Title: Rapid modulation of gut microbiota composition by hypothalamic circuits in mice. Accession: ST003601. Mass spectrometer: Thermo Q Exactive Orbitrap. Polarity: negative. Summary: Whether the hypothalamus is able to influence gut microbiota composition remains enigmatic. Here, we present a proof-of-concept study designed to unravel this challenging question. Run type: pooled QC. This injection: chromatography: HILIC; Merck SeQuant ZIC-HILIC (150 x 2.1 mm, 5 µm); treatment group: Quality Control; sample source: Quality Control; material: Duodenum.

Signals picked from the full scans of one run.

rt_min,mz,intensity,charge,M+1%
23.35,91.0283,4.1e5,-,-
23.35,107.9951,6.2e4,-,-
23.35,132.0314,4.5e4,-,-
23.35,315.8335,3.9e4,-,-
23.35,132.0679,3.2e4,-,-
23.35,332.8949,2.9e4,-,-
23.41,84.9437,4.3e4,-,-
23.41,114.0208,3.6e4,-,-
23.41,73.9708,3.5e4,-,-
23.41,243.0625,2.5e4,-,-
23.46,94.9726,5.9e4,-,-
23.46,84.9912,5.0e4,-,-
23.46,170.8851,4.5e4,-,-
23.51,125.0257,1.1e5,-,-
23.51,181.0377,4.7e4,-,-
23.51,173.0941,4.4e4,-,-
23.51,265.8769,3.1e4,-,-
23.57,173.9664,4.7e4,-,-
23.62,91.0272,4.4e5,-,-
23.62,182.9975,1.1e5,-,-
23.62,248.9604,9.9e4,-,-
23.62,162.9835,4.1e4,-,-
23.72,260.9160,1.1e5,-,-
23.78,163.9147,5.6e4,-,-
23.78,136.8958,5.4e4,-,-
23.78,129.0324,4.5e4,-,-
23.78,245.9032,3.6e4,-,-
23.78,249.8917,3.3e4,-,-
23.78,181.0727,3.0e4,-,-
23.78,155.0474,2.7e4,-,-
23.83,90.9817,4.1e5,-,-
23.83,115.0050,5.9e4,-,-
23.83,270.9351,5.1e4,-,-
23.83,236.9543,3.3e4,-,-
23.83,174.0417,2.4e4,-,-
23.89,148.9198,6.6e4,-,-
23.89,148.9401,4.0e4,-,-
23.94,192.9295,4.2e5,-,-
23.94,209.9197,1.3e5,-,-
23.94,247.8925,1.3e5,-,-
23.94,211.9143,1.1e5,-,-
23.94,467.3017,4.2e4,-,-
23.94,172.8311,3.5e4,-,-
23.94,246.8949,3.5e4,-,-
23.94,128.8793,3.3e4,-,-
23.94,343.8936,2.5e4,-,-
24.00,226.9096,1.9e5,-,-
24.00,190.9503,5.3e4,-,-
24.00,102.9346,4.7e4,-,-
24.00,113.0564,4.5e4,-,-
24.00,239.0779,3.7e4,-,-
24.00,112.0417,3.6e4,-,-
24.05,194.9250,1.6e5,-,-
24.05,146.9246,1.5e5,-,-
24.05,277.9064,5.8e4,-,-
24.05,238.9319,5.4e4,-,-
24.05,137.0467,5.0e4,-,-
24.05,82.9466,4.2e4,-,-
24.05,178.9213,4.2e4,-,-
24.05,140.0366,3.8e4,-,-
24.05,183.0002,3.4e4,-,-
24.05,142.9974,3.2e4,-,-
24.10,92.0107,1.0e5,-,-
24.10,228.9049,7.1e4,-,-
24.10,328.9039,4.7e4,-,-
24.10,164.9581,4.5e4,-,-
24.10,327.2329,4.2e4,-,-
24.10,182.9008,2.9e4,-,-
24.16,90.9345,4.8e4,-,-
24.16,780.4782,3.5e4,-,-
24.16,141.0319,2.9e4,-,-
24.16,173.0830,2.4e4,-,-
24.21,294.8965,3.6e4,-,-
24.26,90.9810,4.6e5,-,-
24.26,187.0985,6.5e4,-,-
24.26,136.9110,3.3e4,-,-
24.32,262.9114,4.7e4,-,-
24.32,279.9019,2.9e4,-,-
24.37,68.9958,3.0e5,-,-
24.37,83.0256,1.3e5,-,-
24.37,142.9829,2.6e4,-,-
24.37,171.9482,2.3e4,-,-
24.43,295.2276,2.5e4,-,-
24.48,453.2860,6.4e4,-,-
24.48,145.8632,2.7e4,-,-
24.53,245.9028,3.8e4,-,-
24.64,259.9334,2.9e4,-,-
24.69,182.9971,1.1e5,-,-
24.75,91.0280,3.8e5,-,-
24.75,91.9908,7.3e4,-,-
24.75,199.8055,4.9e4,-,-
24.75,88.0045,4.0e4,-,-
24.80,242.8995,3.2e4,-,-
24.80,172.9866,2.9e4,-,-
24.80,267.8473,2.7e4,-,-
24.85,68.9958,3.9e5,-,-
24.85,143.8661,1.8e5,-,-
24.85,185.8462,3.9e4,-,-
24.91,128.9609,2.6e5,-,-
24.91,181.9481,7.4e4,-,-
24.91,136.8957,3.9e4,-,-
24.96,159.9731,8.3e4,-,-
24.96,188.9501,8.3e4,-,-
24.96,265.9504,6.7e4,-,-
24.96,73.9707,2.9e4,-,-
25.01,182.9815,1.4e5,-,-
25.01,163.8740,1.2e5,-,-
25.01,269.0877,4.3e4,-,-
25.01,177.0412,4.2e4,-,-
25.01,148.9812,4.1e4,-,-
25.01,255.9219,3.9e4,-,-
25.01,159.9873,3.4e4,-,-
25.01,316.9107,3.3e4,-,-
25.07,209.9496,1.7e5,-,-
25.07,94.9726,7.1e4,-,-
25.07,98.0256,5.6e4,-,-
25.07,214.9541,4.4e4,-,-
25.12,197.8085,1.3e5,-,-
25.12,214.8916,6.9e4,-,-
25.12,185.0938,3.2e4,-,-
25.18,91.0210,6.8e4,-,-
25.18,221.9033,4.4e4,-,-
25.18,201.1250,4.0e4,-,-
25.18,241.9165,3.3e4,-,-
25.23,240.9024,1.3e5,-,-
25.23,213.9172,6.9e4,-,-
25.23,174.8296,4.5e4,-,-
25.23,184.9029,4.0e4,-,-
25.23,242.9436,3.9e4,-,-
25.23,245.9020,3.4e4,-,-
25.23,242.8994,3.1e4,-,-
25.28,161.8768,6.6e5,-,-
25.28,186.8984,4.5e5,-,-
25.28,122.8956,3.3e5,-,-
25.28,224.9091,1.4e5,-,-
25.28,182.9807,1.3e5,-,-
25.28,239.9039,1.1e5,-,-
25.28,199.8504,6.5e4,-,-
25.28,153.9010,4.1e4,-,-
25.28,192.8562,3.6e4,-,-
25.28,137.9193,2.6e4,-,-
25.33,91.0283,3.2e5,-,-
25.33,90.9975,1.4e5,-,-
25.33,199.8875,7.8e4,-,-
25.33,94.0121,6.7e4,-,-
25.33,82.9466,4.7e4,-,-
25.39,90.9814,3.9e5,-,-
25.39,183.0052,4.9e4,-,-
25.39,121.0057,3.3e4,-,-
25.39,142.9974,3.3e4,-,-
25.44,213.8841,1.6e5,-,-
25.44,146.9841,9.9e4,-,-
25.44,217.8780,7.0e4,-,-
25.44,194.0829,5.8e4,-,-
25.44,91.0223,5.1e4,-,-
25.44,164.9580,4.0e4,-,-
25.49,189.9324,1.1e5,-,-
25.55,157.0129,3.1e5,-,-
25.55,170.8343,1.8e5,-,-
25.55,90.9935,1.5e5,-,-
25.55,146.9732,7.3e4,-,-
25.55,178.9212,5.8e4,-,-
25.55,195.9065,5.5e4,-,-
25.55,146.0293,5.2e4,-,-
25.55,139.8737,2.9e4,-,-
25.60,212.8853,4.1e5,-,-
25.60,143.8662,2.8e5,-,-
25.60,207.9191,1.8e5,-,-
25.60,188.8955,1.4e5,-,-
25.60,187.8706,1.1e5,-,-
25.60,195.8559,9.8e4,-,-
25.60,90.9918,9.6e4,-,-
25.60,143.0362,4.0e4,-,-
25.60,145.8633,4.0e4,-,-
25.60,282.9407,3.3e4,-,-
25.66,102.0206,1.7e5,-,-
25.66,124.8924,9.0e4,-,-
25.66,197.8528,8.7e4,-,-
25.66,275.9059,8.4e4,-,-
25.66,189.8707,7.2e4,-,-
25.66,144.0677,5.6e4,-,-
25.66,235.9264,4.6e4,-,-
25.66,299.9193,3.1e4,-,-
25.66,175.9819,3.0e4,-,-
25.66,190.8557,3.0e4,-,-
25.71,145.0631,2.0e5,-,-
25.71,197.8086,1.5e5,-,-
25.71,165.0428,1.3e5,-,-
25.71,136.9110,7.9e4,-,-
25.71,187.8690,5.8e4,-,-
25.71,192.0675,5.3e4,-,-
25.71,187.1095,4.8e4,-,-
25.71,266.9245,4.0e4,-,-
25.71,417.8730,2.7e4,-,-
25.76,68.9958,4.7e5,-,-
25.76,187.8531,1.0e5,-,-
25.76,187.9352,6.2e4,-,-
25.76,159.0786,5.8e4,-,-
25.76,238.9320,4.5e4,-,-
25.82,182.9828,1.8e5,-,-
